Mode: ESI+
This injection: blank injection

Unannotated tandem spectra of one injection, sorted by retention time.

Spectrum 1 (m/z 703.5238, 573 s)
99.1083 (7) | 101.0724 (5) | 117.0964 (11) | 153.0594 (8) | 175.1336 (5) | 190.9041 (8) | 204.8678 (6) | 233.1682 (7) | 241.2509 (5) | 263.1553 (7) | 275.1298 (6) | 296.1546 (6) | 299.0568 (5) | 299.2922 (6) | 307.1522 (10) | 310.3106 (6) | 323.1754 (7) | 351.7762 (5) | 362.9745 (6) | 367.1740 (6) | 368.3908 (6) | 371.1697 (5) | 416.7866 (5) | 457.4408 (7) | 525.3401 (5) | 527.0233 (6) | 533.2509 (6) | 534.8213 (6) | 573.0099 (7) | 643.3831 (7) | 654.0113 (5) | 666.3527 (5) | 686.6506 (6) | 700.3104 (7) | 700.5132 (9) | 703.5164 (100)

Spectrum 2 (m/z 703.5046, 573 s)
82.9463 (5) | 117.0924 (5) | 166.1259 (5) | 173.0865 (7) | 175.1342 (4) | 177.0827 (4) | 184.9647 (8) | 185.1146 (4) | 190.9037 (4) | 196.8488 (5) | 203.0548 (4) | 203.0734 (4) | 208.0661 (4) | 215.0867 (3) | 243.1318 (6) | 259.8554 (5) | 299.2959 (4) | 305.1416 (5) | 309.1365 (5) | 357.1623 (4) | 357.9320 (4) | 364.9671 (4) | 373.2247 (4) | 396.3169 (4) | 522.2841 (4) | 526.9854 (4) | 533.0164 (5) | 536.9134 (4) | 574.3951 (7) | 580.8568 (6) | 643.0575 (4) | 700.6173 (5) | 701.0114 (7) | 701.0549 (5) | 701.2082 (4) | 703.5151 (100)

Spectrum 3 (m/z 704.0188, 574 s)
97.1038 (8) | 99.1230 (15) | 108.0868 (7) | 141.0920 (7) | 167.0511 (7) | 183.2177 (7) | 188.9081 (9) | 190.8997 (22) | 190.9203 (10) | 199.1705 (10) | 203.0532 (12) | 204.0607 (9) | 217.1012 (7) | 241.2507 (8) | 275.0285 (7) | 305.8719 (10) | 335.2777 (9) | 345.9958 (8) | 371.8058 (10) | 379.7507 (7) | 421.1048 (8) | 430.2897 (7) | 444.7668 (7) | 447.1019 (7) | 469.9256 (9) | 486.9414 (7) | 496.3228 (7) | 496.9897 (7) | 552.6885 (6) | 589.2018 (6) | 592.9672 (11) | 661.1525 (8) | 701.3134 (6) | 701.7334 (8) | 702.0431 (7) | 704.0137 (100)

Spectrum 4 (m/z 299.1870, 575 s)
133.9698 (9) | 147.0531 (5) | 167.0397 (6) | 213.0389 (5) | 215.1357 (7) | 230.1225 (8) | 238.2162 (5) | 253.1768 (5) | 254.1806 (7) | 256.9354 (6) | 258.9503 (7) | 259.0654 (11) | 265.1836 (7) | 280.2300 (8) | 283.0501 (7) | 299.1830 (100)

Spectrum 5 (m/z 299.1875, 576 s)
80.9508 (6) | 133.9838 (5) | 175.0355 (4) | 175.1169 (7) | 198.1890 (5) | 241.1939 (4) | 253.1755 (9) | 267.1294 (4) | 282.2086 (7) | 299.1832 (100)

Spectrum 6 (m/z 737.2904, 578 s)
80.9238 (6) | 149.0407 (8) | 173.0768 (7) | 251.1230 (7) | 270.9240 (7) | 287.9457 (11) | 293.6982 (7) | 327.3238 (11) | 350.1463 (5) | 399.9822 (6) | 430.2714 (5) | 457.2571 (7) | 474.3003 (8) | 482.0367 (8) | 506.8174 (6) | 534.9302 (6) | 562.1334 (7) | 569.3803 (100) | 570.3854 (30) | 571.3700 (7) | 571.4009 (7) | 571.9775 (5) | 572.3774 (5) | 650.4108 (10) | 651.5418 (11) | 680.4596 (5) | 710.4830 (7) | 720.5111 (5) | 729.9822 (8) | 734.1833 (7) | 735.4981 (13)

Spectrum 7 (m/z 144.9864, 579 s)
88.0522 (2) | 103.9533 (3) | 121.9668 (100) | 123.9622 (5) | 131.9627 (13) | 133.9752 (2) | 144.9825 (17)

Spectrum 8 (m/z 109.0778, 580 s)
99.5168 (7) | 103.5929 (5) | 109.0756 (100)

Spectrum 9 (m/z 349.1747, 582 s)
150.0457 (44) | 164.1475 (34) | 180.8721 (32) | 213.1247 (26) | 245.0154 (48) | 278.1434 (32) | 283.0650 (32) | 291.1268 (34) | 347.1814 (100) | 347.2145 (56)

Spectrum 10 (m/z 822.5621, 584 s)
81.0311 (6) | 100.0818 (11) | 166.1273 (8) | 193.0844 (6) | 201.0356 (8) | 233.0439 (8) | 255.0779 (7) | 267.1519 (8) | 303.9141 (6) | 322.2171 (7) | 357.1263 (8) | 415.9320 (7) | 427.3210 (7) | 501.8159 (8) | 553.1904 (6) | 662.3408 (10) | 769.1963 (7) | 774.4299 (9) | 777.5637 (7) | 787.0615 (8) | 803.7969 (10) | 817.8776 (6) | 818.0233 (6) | 819.5063 (12) | 819.6318 (6) | 820.5937 (21) | 820.9715 (10) | 822.5654 (100)

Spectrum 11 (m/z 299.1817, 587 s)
135.1157 (4) | 143.0944 (10) | 205.1221 (4) | 241.1240 (9) | 251.0021 (5) | 251.0390 (7) | 297.1936 (6) | 297.2339 (6) | 299.1816 (100)

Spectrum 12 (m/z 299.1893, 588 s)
133.0913 (44) | 158.0592 (81) | 211.0894 (53) | 230.1341 (72) | 242.1164 (50) | 258.1743 (44) | 269.2034 (44) | 272.1805 (44) | 283.1784 (100)

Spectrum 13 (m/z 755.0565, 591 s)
115.0728 (8) | 117.0926 (9) | 129.9797 (9) | 191.0742 (8) | 215.1499 (11) | 230.9969 (8) | 248.8549 (16) | 271.1160 (9) | 281.1772 (14) | 299.2940 (9) | 333.9221 (9) | 380.2392 (8) | 395.2158 (9) | 398.7272 (11) | 416.7659 (9) | 460.2342 (8) | 487.3224 (13) | 517.0125 (11) | 548.2198 (8) | 571.3687 (10) | 583.3054 (8) | 585.4446 (14) | 680.4545 (9) | 696.5327 (9) | 696.7985 (8) | 712.9866 (10) | 714.4427 (11) | 737.5062 (8) | 751.5253 (8) | 751.6902 (11) | 752.5226 (18) | 755.0602 (100)

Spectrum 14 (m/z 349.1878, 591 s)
151.0960 (2) | 235.0967 (2) | 287.0453 (2) | 295.0838 (3) | 302.2441 (5) | 302.9332 (3) | 305.1357 (3) | 315.1596 (3) | 347.1626 (6) | 347.2089 (4) | 349.1826 (100)

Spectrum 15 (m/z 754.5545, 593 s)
82.9457 (6) | 87.0546 (5) | 117.0933 (4) | 143.1414 (4) | 175.9847 (4) | 180.9871 (4) | 183.2090 (5) | 190.9036 (5) | 194.1129 (4) | 217.1062 (5) | 248.8537 (7) | 252.9079 (3) | 272.9896 (3) | 273.1071 (6) | 305.0917 (5) | 305.1713 (4) | 339.2446 (4) | 341.2326 (3) | 349.2648 (3) | 408.1709 (4) | 427.1103 (3) | 501.1104 (3) | 602.9841 (4) | 622.6603 (6) | 642.4404 (6) | 709.9835 (4) | 710.8029 (4) | 715.0687 (4) | 715.4592 (4) | 722.0723 (4) | 732.9963 (6) | 750.4797 (5) | 751.6339 (4) | 752.5679 (4) | 754.5486 (100)

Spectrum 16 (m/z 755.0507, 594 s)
90.9784 (9) | 132.9853 (7) | 190.9182 (5) | 195.0745 (5) | 219.1698 (6) | 277.0148 (4) | 278.9833 (6) | 283.1215 (7) | 317.0297 (6) | 363.2211 (4) | 400.2533 (6) | 402.8703 (4) | 409.2574 (6) | 415.1870 (5) | 426.2198 (4) | 432.9450 (6) | 469.2426 (4) | 525.0581 (6) | 525.8440 (8) | 542.9543 (4) | 590.9921 (5) | 591.8925 (5) | 612.9006 (7) | 619.4908 (7) | 642.4433 (5) | 666.9717 (5) | 745.9234 (12) | 751.6373 (7) | 752.1643 (6) | 752.1936 (7) | 752.4329 (4) | 753.0612 (8) | 753.1593 (6) | 755.0519 (100)

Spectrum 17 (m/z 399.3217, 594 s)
115.9670 (100) | 117.9631 (50) | 149.9844 (29) | 179.1081 (31) | 208.9103 (31) | 217.0999 (47) | 229.1053 (23) | 230.8948 (43) | 230.9741 (37) | 245.9301 (24) | 250.9161 (23) | 270.9213 (37) | 283.0370 (41) | 285.9507 (46) | 301.1331 (54) | 311.0255 (30) | 334.1416 (57) | 354.9956 (24) | 357.0061 (33) | 375.9816 (33) | 396.9802 (31) | 397.2849 (96) | 397.3264 (33)

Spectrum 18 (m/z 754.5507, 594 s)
85.0987 (8) | 129.9887 (4) | 135.1036 (5) | 173.0767 (4) | 215.1624 (5) | 217.0880 (5) | 233.1774 (4) | 247.8256 (6) | 249.1624 (5) | 297.0515 (4) | 318.0214 (4) | 341.0350 (5) | 361.2033 (4) | 365.1235 (4) | 379.1583 (4) | 395.0266 (5) | 412.0240 (3) | 417.0386 (4) | 418.1585 (3) | 419.7795 (4) | 448.3060 (4) | 493.0735 (4) | 517.2642 (3) | 619.0186 (4) | 744.0717 (7) | 750.5656 (4) | 750.7161 (4) | 752.0026 (4) | 752.0640 (13) | 752.4940 (4) | 752.5765 (7) | 752.8434 (6) | 754.5480 (100)

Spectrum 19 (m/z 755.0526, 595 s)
106.9553 (6) | 168.0417 (4) | 185.1929 (4) | 186.1244 (3) | 198.9765 (3) | 211.1166 (4) | 217.0988 (5) | 219.1344 (4) | 241.1435 (6) | 251.1382 (6) | 267.1550 (6) | 270.2192 (5) | 271.2230 (4) | 324.8949 (5) | 331.9940 (4) | 337.1960 (3) | 369.2547 (4) | 389.1493 (4) | 389.2449 (4) | 421.0747 (4) | 421.2435 (6) | 437.2863 (4) | 485.0482 (5) | 502.2931 (5) | 607.0889 (5) | 608.3853 (4) | 657.5061 (4) | 667.6827 (4) | 670.7805 (4) | 745.0504 (5) | 751.2535 (5) | 752.5677 (5) | 752.6286 (4) | 753.4186 (4) | 753.5344 (4) | 755.0517 (100)

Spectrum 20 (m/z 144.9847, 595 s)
103.9578 (4) | 114.9561 (2) | 121.9662 (100) | 122.9647 (7) | 123.9616 (10) | 131.9609 (5) | 144.9808 (42)

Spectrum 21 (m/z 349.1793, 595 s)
123.0559 (5) | 131.0678 (3) | 165.0112 (4) | 207.0949 (3) | 219.0157 (4) | 229.1986 (4) | 282.9047 (3) | 289.1341 (4) | 347.1702 (11) | 347.2151 (4) | 347.2562 (4) | 349.1828 (100)

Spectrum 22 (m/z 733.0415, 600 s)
117.0913 (27) | 203.0674 (25) | 221.1136 (28) | 242.1343 (20) | 268.1245 (20) | 273.1855 (20) | 284.9657 (16) | 299.1194 (15) | 304.2289 (25) | 319.2634 (15) | 355.8318 (24) | 386.2494 (18) | 395.7913 (22) | 409.7723 (28) | 425.1862 (16) | 433.7819 (18) | 466.7617 (15) | 474.8180 (16) | 475.3418 (20) | 513.3321 (21) | 542.4444 (25) | 569.3746 (37) | 590.0940 (17) | 636.4562 (16) | 647.4088 (18) | 667.0812 (17) | 675.5093 (19) | 686.4644 (15) | 688.4450 (29) | 688.9644 (18) | 689.4652 (20) | 710.9734 (17) | 713.4517 (28) | 715.6368 (15) | 730.9774 (17) | 733.0438 (100)

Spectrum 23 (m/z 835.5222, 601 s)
99.0808 (5) | 101.0986 (7) | 171.0546 (7) | 172.0949 (6) | 173.0787 (100) | 175.1376 (6) | 181.0834 (5) | 185.8888 (5) | 401.9436 (5) | 408.2736 (5) | 464.8275 (5) | 470.3609 (5) | 496.0238 (5) | 573.3770 (7) | 575.3318 (7) | 585.0272 (6) | 612.4290 (6) | 668.9980 (5) | 690.9943 (10) | 726.4882 (5) | 754.5582 (7) | 755.0920 (6) | 756.0430 (5) | 776.3400 (5) | 795.5437 (5) | 831.5637 (8) | 831.8965 (13) | 832.0627 (5) | 832.2349 (13) | 832.5630 (5) | 832.6503 (5) | 832.9019 (11) | 833.1156 (11) | 833.4999 (9) | 833.8149 (5) | 835.5338 (6)

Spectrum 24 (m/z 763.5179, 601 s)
98.0652 (7) | 101.0701 (100) | 149.0417 (7) | 172.0380 (8) | 193.0419 (6) | 209.0163 (9) | 215.1590 (7) | 219.1278 (6) | 234.0557 (6) | 265.1069 (7) | 267.1608 (7) | 352.1482 (8) | 408.3240 (6) | 420.2387 (8) | 425.0688 (6) | 438.2920 (8) | 448.5399 (8) | 467.3183 (10) | 489.2934 (8) | 500.9799 (6) | 505.3612 (6) | 607.3613 (10) | 607.4001 (9) | 614.2268 (6) | 643.3792 (8) | 676.9488 (8) | 715.3957 (7) | 746.7390 (7) | 760.1917 (6) | 760.5032 (8) | 760.5558 (12) | 760.8685 (8) | 761.0495 (7) | 761.3948 (10) | 761.5479 (9) | 763.5265 (12)

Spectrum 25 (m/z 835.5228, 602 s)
99.0838 (5) | 101.0969 (3) | 106.9677 (4) | 142.0588 (4) | 157.1033 (3) | 163.0515 (3) | 173.0513 (3) | 173.0782 (100) | 174.0807 (5) | 223.1284 (4) | 237.1017 (3) | 252.9623 (3) | 269.7014 (4) | 322.7303 (4) | 378.9537 (3) | 382.0760 (3) | 425.1983 (3) | 441.7950 (3) | 443.1449 (3) | 487.3307 (3) | 492.2314 (3) | 561.0444 (3) | 578.1935 (3) | 623.8663 (4) | 640.4802 (4) | 669.4498 (3) | 685.4183 (3) | 686.4648 (5) | 754.5209 (4) | 781.5556 (4) | 818.1142 (3) | 831.5472 (4) | 831.9015 (12) | 832.2334 (8) | 832.5544 (5) | 833.8272 (4)

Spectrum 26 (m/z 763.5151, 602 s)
81.0315 (5) | 101.0713 (100) | 147.1067 (6) | 155.1361 (4) | 215.1261 (7) | 244.8612 (4) | 293.0758 (4) | 309.1681 (4) | 321.9771 (4) | 329.0635 (7) | 349.2170 (5) | 402.0325 (4) | 439.1976 (6) | 500.2410 (4) | 534.4601 (6) | 551.3209 (4) | 594.4411 (4) | 598.0526 (5) | 607.3908 (5) | 607.4888 (4) | 611.3144 (3) | 621.4211 (4) | 624.0643 (4) | 663.3177 (4) | 665.3465 (4) | 731.5418 (5) | 743.3554 (6) | 745.1797 (5) | 759.6976 (7) | 760.5582 (9) | 761.3655 (4) | 761.5519 (5) | 761.6639 (6) | 761.8843 (4) | 763.5123 (4)

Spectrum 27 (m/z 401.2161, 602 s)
115.9664 (12) | 125.0214 (10) | 133.9741 (6) | 147.1194 (14) | 148.9605 (8) | 197.0809 (10) | 208.0339 (6) | 226.0124 (8) | 229.9121 (9) | 252.9298 (9) | 262.0502 (9) | 264.9327 (9) | 278.0789 (10) | 287.1543 (8) | 314.1449 (13) | 319.1689 (6) | 334.1774 (7) | 345.1677 (7) | 345.6662 (8) | 352.6742 (51) | 353.1826 (45) | 353.6738 (19) | 354.1720 (14) | 354.6808 (9) | 358.9972 (7) | 360.1779 (8) | 368.0039 (11) | 371.1794 (6) | 377.0073 (10) | 378.0017 (9) | 381.3006 (8) | 384.0171 (7) | 389.7174 (9) | 390.7025 (7) | 399.2643 (8) | 399.3087 (100)

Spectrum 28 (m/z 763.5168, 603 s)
101.0723 (100) | 102.0715 (18) | 104.1039 (5) | 208.9188 (6) | 217.1037 (5) | 250.9561 (5) | 315.0604 (5) | 333.1790 (6) | 383.1433 (6) | 515.0390 (7) | 518.8184 (7) | 531.9009 (7) | 557.3207 (5) | 601.5084 (8) | 626.7295 (7) | 663.4504 (5) | 696.3044 (6) | 710.8151 (5) | 718.2737 (5) | 733.0306 (5) | 740.0280 (4) | 759.8459 (9) | 761.2621 (5) | 761.7003 (5) | 763.5266 (5)

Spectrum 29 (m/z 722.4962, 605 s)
204.0775 (1) | 241.2519 (1) | 251.0477 (1) | 383.1482 (3) | 439.2053 (5) | 440.2162 (2) | 495.2642 (5) | 496.2703 (3) | 497.2827 (2) | 551.3311 (6) | 552.3306 (3) | 606.4269 (1) | 607.3840 (4) | 663.4510 (18) | 664.4535 (9) | 665.4371 (1) | 684.2696 (1) | 685.4358 (100) | 686.4408 (22) | 687.4484 (3) | 703.4357 (2) | 719.1937 (1) | 720.7279 (1)

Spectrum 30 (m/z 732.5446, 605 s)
215.1270 (4) | 217.1160 (6) | 244.1815 (8) | 273.0774 (5) | 277.1398 (9) | 335.9697 (7) | 371.0633 (5) | 416.2706 (5) | 471.0253 (5) | 483.9805 (6) | 497.3329 (4) | 515.9864 (4) | 552.3370 (6) | 568.2621 (7) | 569.3782 (5) | 598.2467 (5) | 608.4012 (5) | 619.2790 (5) | 641.8544 (5) | 681.4727 (5) | 686.4078 (5) | 687.4404 (14) | 688.4465 (40) | 689.0601 (5) | 689.4401 (7) | 692.4168 (12) | 693.0341 (6) | 693.9180 (5) | 699.9760 (11) | 720.3694 (4) | 730.5020 (6) | 732.5361 (100)

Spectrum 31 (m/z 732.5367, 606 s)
137.0577 (6) | 164.9170 (5) | 190.9843 (5) | 220.9284 (5) | 241.2351 (4) | 372.7437 (4) | 395.9312 (4) | 397.8657 (6) | 407.0590 (6) | 410.9849 (4) | 512.3373 (6) | 529.4157 (4) | 551.3065 (4) | 561.2038 (4) | 563.3674 (5) | 566.8844 (5) | 620.9117 (4) | 644.9758 (5) | 661.4603 (5) | 685.4389 (5) | 687.4331 (4) | 688.0147 (4) | 688.4520 (16) | 689.4541 (7) | 692.4395 (6) | 693.4054 (5) | 701.3389 (4) | 702.3643 (6) | 720.4792 (4) | 721.6044 (5) | 729.0739 (6) | 729.1724 (8) | 729.5645 (4) | 730.0364 (6) | 730.5387 (5) | 732.5338 (100)

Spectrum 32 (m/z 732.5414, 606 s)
113.1284 (4) | 135.0980 (5) | 183.2156 (9) | 190.8837 (5) | 219.0592 (5) | 221.1132 (4) | 221.1924 (4) | 224.0879 (4) | 231.0848 (4) | 261.1097 (5) | 275.0473 (4) | 312.8238 (6) | 318.9369 (4) | 324.1924 (4) | 336.8177 (4) | 376.7303 (4) | 392.9402 (4) | 409.3174 (4) | 493.2281 (4) | 506.5980 (7) | 558.0465 (4) | 560.0020 (4) | 596.9970 (4) | 655.3580 (7) | 687.4367 (10) | 688.4389 (12) | 692.7844 (5) | 697.0140 (5) | 710.8239 (4) | 728.4878 (6) | 729.4080 (6) | 732.5385 (100)

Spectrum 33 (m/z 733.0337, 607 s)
81.0327 (9) | 147.0061 (5) | 196.0298 (7) | 221.0967 (9) | 223.0950 (7) | 231.1450 (6) | 247.8265 (8) | 271.9021 (6) | 278.0543 (6) | 285.2736 (6) | 286.7746 (13) | 335.2728 (7) | 355.2372 (6) | 365.9980 (9) | 373.0826 (5) | 399.1151 (6) | 403.1454 (5) | 405.2551 (8) | 435.2863 (8) | 439.3158 (5) | 529.2112 (5) | 553.6842 (10) | 566.4288 (5) | 569.3692 (6) | 621.2953 (7) | 629.3992 (6) | 642.9671 (6) | 675.9568 (13) | 693.8482 (5) | 697.6677 (7) | 705.2395 (6) | 730.3759 (5) | 731.5157 (6) | 733.0430 (100)

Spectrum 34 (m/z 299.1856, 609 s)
116.0629 (8) | 172.9778 (6) | 185.1350 (7) | 216.0799 (8) | 231.1038 (6) | 253.1729 (7) | 299.1818 (100)

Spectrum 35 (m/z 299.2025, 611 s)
116.9492 (63) | 131.0906 (78) | 171.1187 (59) | 184.8899 (56) | 196.0414 (81) | 217.0556 (100) | 223.0925 (91) | 233.0494 (59) | 253.1738 (66) | 283.1710 (63) | 297.2337 (63)

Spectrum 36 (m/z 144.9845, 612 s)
103.9594 (6) | 118.9702 (4) | 121.9659 (100) | 122.9686 (8) | 123.9647 (27) | 131.9621 (26) | 133.9576 (6) | 144.9836 (50)

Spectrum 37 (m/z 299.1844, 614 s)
90.9763 (6) | 183.0688 (7) | 189.1524 (6) | 191.0862 (8) | 253.1703 (5) | 259.1056 (6) | 263.0909 (11) | 266.0717 (7) | 297.1309 (15) | 297.2370 (14) | 299.1804 (100)

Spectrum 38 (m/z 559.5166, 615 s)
132.9910 (5) | 137.0610 (14) | 162.9990 (5) | 211.0986 (6) | 217.1032 (5) | 225.0777 (6) | 260.9560 (7) | 267.1281 (4) | 271.1236 (9) | 307.1473 (12) | 307.2881 (5) | 310.3231 (5) | 316.8198 (6) | 323.2205 (5) | 329.0798 (5) | 335.0168 (6) | 354.9845 (6) | 357.0341 (5) | 388.7806 (8) | 388.9038 (5) | 391.0165 (5) | 391.1291 (4) | 412.0568 (5) | 414.1474 (6) | 446.0125 (6) | 457.0142 (7) | 457.3269 (6) | 501.2285 (5) | 516.9895 (5) | 521.7752 (4) | 524.1472 (5) | 557.1934 (5) | 557.2454 (5) | 557.4384 (6) | 557.4912 (4) | 559.5123 (100)

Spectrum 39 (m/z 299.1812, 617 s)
90.9770 (5) | 91.0526 (7) | 117.9809 (5) | 120.0022 (4) | 129.9889 (9) | 132.9875 (4) | 175.1487 (6) | 184.0417 (5) | 198.0688 (4) | 216.1241 (6) | 225.1356 (4) | 232.9990 (6) | 233.0415 (4) | 240.1298 (4) | 283.1749 (5) | 297.1354 (5) | 297.1656 (4) | 299.1804 (100)

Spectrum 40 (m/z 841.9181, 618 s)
87.0469 (24) | 170.1944 (14) | 246.8423 (13) | 293.1360 (11) | 299.7276 (23) | 309.1316 (12) | 313.1960 (19) | 363.1849 (17) | 364.2516 (18) | 376.2358 (22) | 386.9464 (14) | 403.0207 (12) | 431.2950 (12) | 458.7950 (17) | 466.0908 (16) | 472.9637 (12) | 560.2395 (11) | 668.4427 (16) | 673.2787 (14) | 679.4651 (12) | 794.5390 (11) | 795.5354 (19) | 798.9150 (12) | 801.4529 (20) | 804.9904 (12) | 823.8380 (14) | 838.0316 (12) | 839.9152 (19) | 840.3139 (17) | 841.9189 (100)
